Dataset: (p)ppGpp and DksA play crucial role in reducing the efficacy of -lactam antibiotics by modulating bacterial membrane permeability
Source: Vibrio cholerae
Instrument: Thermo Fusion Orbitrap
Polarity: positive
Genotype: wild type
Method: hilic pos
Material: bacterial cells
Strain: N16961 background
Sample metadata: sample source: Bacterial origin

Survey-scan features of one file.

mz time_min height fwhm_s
546.5092 2.78 1.2e4 23
864.5280 2.78 9.8e3 26
824.6661 2.78 9.5e3 26
304.7427 2.78 9.5e3 25
513.5723 2.78 8.1e3 19
868.5227 2.78 6.9e3 23
202.0126 2.78 6.6e3 14
260.7609 2.81 8.0e4 33
246.2064 2.81 7.5e4 14
338.6880 2.81 5.6e4 30
334.6934 2.81 5.4e4 30
288.1919 2.81 5.0e4 9
320.2948 2.81 4.4e4 11
244.7869 2.81 4.0e4 33
486.5532 2.81 2.9e4 26
484.5559 2.81 2.4e4 28
408.6261 2.81 2.0e4 26
166.0724 2.81 1.9e4 18
488.5505 2.81 1.7e4 26
452.6079 2.81 1.3e4 39
421.6684 2.81 1.3e4 26
843.5987 2.81 1.2e4 26
266.7530 2.81 1.2e4 25
562.4833 2.81 1.2e4 23
267.1339 2.81 1.1e4 7
528.5377 2.81 1.1e4 23
324.7113 2.81 1.0e4 28
558.4885 2.81 9.9e3 23
821.7082 2.81 9.8e3 26
866.5251 2.81 9.7e3 19
490.5479 2.81 9.4e3 23
884.4969 2.81 9.1e3 23
901.4318 2.81 8.9e3 21
862.5311 2.81 8.7e3 23
456.6024 2.81 8.4e3 21
620.4417 2.81 8.1e3 16
141.1638 2.81 8.1e3 26
878.5049 2.81 7.8e3 23
268.0495 2.81 7.7e3 9
376.6782 2.81 6.8e3 16
826.6639 2.81 6.4e3 14
262.7580 2.84 1.0e5 32
367.3109 2.84 4.0e4 9
412.6206 2.84 3.4e4 26
396.6466 2.84 3.1e4 26
189.0734 2.84 2.3e4 14
205.0473 2.84 2.1e4 14
137.1074 2.84 1.8e4 21
318.2792 2.84 1.8e4 12
398.6440 2.84 1.5e4 25
560.4858 2.84 1.5e4 25
542.5144 2.84 1.3e4 23
482.5587 2.84 1.2e4 37
365.7072 2.84 1.1e4 23
882.4993 2.84 1.0e4 26
618.4445 2.84 9.9e3 21
495.6010 2.84 9.5e3 21
841.6015 2.84 8.8e3 28
511.5748 2.84 8.3e3 18
634.4182 2.84 7.9e3 14
302.7457 2.84 7.9e3 25
799.7429 2.84 7.8e3 16
284.8054 2.84 7.8e3 12
450.6106 2.84 7.7e3 19
419.6711 2.84 7.1e3 16
924.3582 2.84 6.8e3 12
493.6035 2.84 6.3e3 18
721.5062 2.84 6.2e3 26
291.0491 2.87 7.1e4 19
318.2025 2.87 2.1e4 16
543.2047 2.87 2.1e4 7
348.3262 2.87 1.8e4 25
378.6754 2.87 1.2e4 26
880.5020 2.87 1.0e4 26
857.5750 2.87 1.0e4 25
380.6723 2.87 1.0e4 19
887.4547 2.87 8.6e3 25
138.0550 2.90 1.0e5 9
425.9521 2.90 9.6e4 9
336.0456 2.90 8.3e4 9
499.8847 2.90 4.5e4 9
501.8821 2.90 4.4e4 9
409.9783 2.90 4.2e4 9
575.8145 2.90 2.9e4 7
483.9108 2.90 2.8e4 7
144.0656 2.90 2.2e4 11
320.1454 2.90 2.1e4 7
559.8406 2.90 2.1e4 9
573.8174 2.90 1.8e4 7
577.8119 2.90 1.4e4 7
820.6719 2.90 7.6e3 23
162.0584 2.93 4.0e4 9
168.0656 2.93 3.1e4 7
411.9756 2.93 2.7e4 7
357.3265 2.93 1.8e4 11
248.2373 2.93 1.0e4 9
126.0663 2.93 1.0e4 16
413.3375 2.93 9.4e3 21
328.2231 2.96 4.4e4 18
403.2551 2.96 1.8e4 7
342.2640 2.96 1.6e4 54
318.1911 2.96 1.5e4 28
385.3426 2.96 1.4e4 9
345.7385 2.96 1.3e4 30
172.8513 2.96 1.0e4 26
497.5983 2.96 9.2e3 25
863.5671 2.96 8.3e3 25
97.0762 2.96 8.2e3 11
359.2289 2.99 7.8e4 7
226.0822 2.99 4.0e4 7
228.2686 2.99 3.5e4 9
171.0279 2.99 3.0e4 18
443.2865 2.99 2.1e4 9
392.2181 2.99 1.8e4 11
437.6423 2.99 1.4e4 25
466.5846 2.99 1.3e4 26
155.0540 2.99 1.2e4 18
397.1839 2.99 1.1e4 16
903.4287 2.99 9.7e3 25
423.6657 2.99 8.8e3 19
435.6452 2.99 7.9e3 19
847.5927 2.99 7.8e3 25
908.3838 2.99 7.3e3 12
366.1792 2.99 7.2e3 11
141.9129 3.02 9.7e3 44
124.9227 3.02 7.1e3 33
200.1839 3.02 6.8e3 30
115.0884 3.02 6.0e3 12
369.9623 3.05 9.1e4 7
258.0739 3.05 8.9e4 7
304.1867 3.05 5.5e4 9
242.0999 3.05 4.9e4 7
202.1074 3.05 3.1e4 7
127.0728 3.05 3.0e4 16
389.2394 3.05 2.2e4 9
484.3128 3.05 2.1e4 7
314.2173 3.05 7.0e3 26
231.1703 3.08 6.4e4 9
364.0986 3.08 3.5e4 7
364.1868 3.08 3.1e4 7
211.1077 3.08 1.7e4 11
112.0645 3.08 1.5e4 16
112.0617 3.08 1.1e4 14
320.2878 3.08 8.0e3 32
144.1383 3.08 6.8e3 25
446.2608 3.11 8.2e4 7
263.1390 3.11 7.2e4 7
150.1125 3.11 6.8e4 7
244.2635 3.11 5.5e4 7
345.2136 3.11 5.2e4 9
290.1710 3.11 5.0e4 9
190.1074 3.11 4.2e4 7
274.1761 3.11 4.0e4 9
203.2230 3.11 1.2e4 18
172.0968 3.11 1.2e4 7
399.2603 3.11 1.0e4 7
312.1320 3.11 1.0e4 9
355.9184 3.11 9.1e3 7
113.0577 3.11 7.9e3 27
86.0965 3.11 7.1e3 14
146.0812 3.11 6.9e3 21
229.1547 3.14 8.6e4 9
203.1390 3.14 8.1e4 7
276.1554 3.14 7.0e4 7
254.9668 3.14 6.3e4 11
320.1816 3.14 5.8e4 7
291.2278 3.14 5.5e4 7
246.1448 3.14 5.2e4 5
320.2948 3.14 4.7e4 7
260.1605 3.14 4.3e4 7
170.1036 3.14 3.8e4 18
95.0241 3.14 3.3e4 23
187.9623 3.14 3.1e4 18
460.2767 3.14 2.7e4 7
350.1709 3.14 2.5e4 7
415.1015 3.14 2.1e4 26
238.9929 3.14 2.0e4 9
446.2385 3.14 1.7e4 157
302.1501 3.14 1.5e4 7
681.4835 3.14 1.5e4 42
328.1269 3.14 1.4e4 7
97.0397 3.14 1.3e4 11
112.0657 3.14 1.2e4 12
112.0396 3.14 1.1e4 12
112.1200 3.14 1.0e4 9
95.0605 3.14 9.4e3 101
256.9649 3.14 9.0e3 7
89.0598 3.14 8.9e3 16
159.1128 3.14 8.9e3 79
151.0035 3.14 7.2e3 12
377.1456 3.17 8.6e4 25
224.0908 3.17 7.1e4 14
113.0477 3.17 6.4e4 18
214.2529 3.17 6.3e4 7
261.0497 3.17 4.3e4 12
300.1918 3.17 3.2e4 9
314.2074 3.17 2.4e4 9
328.8994 3.17 2.4e4 11
260.1856 3.17 1.8e4 23
346.2225 3.17 1.2e4 14
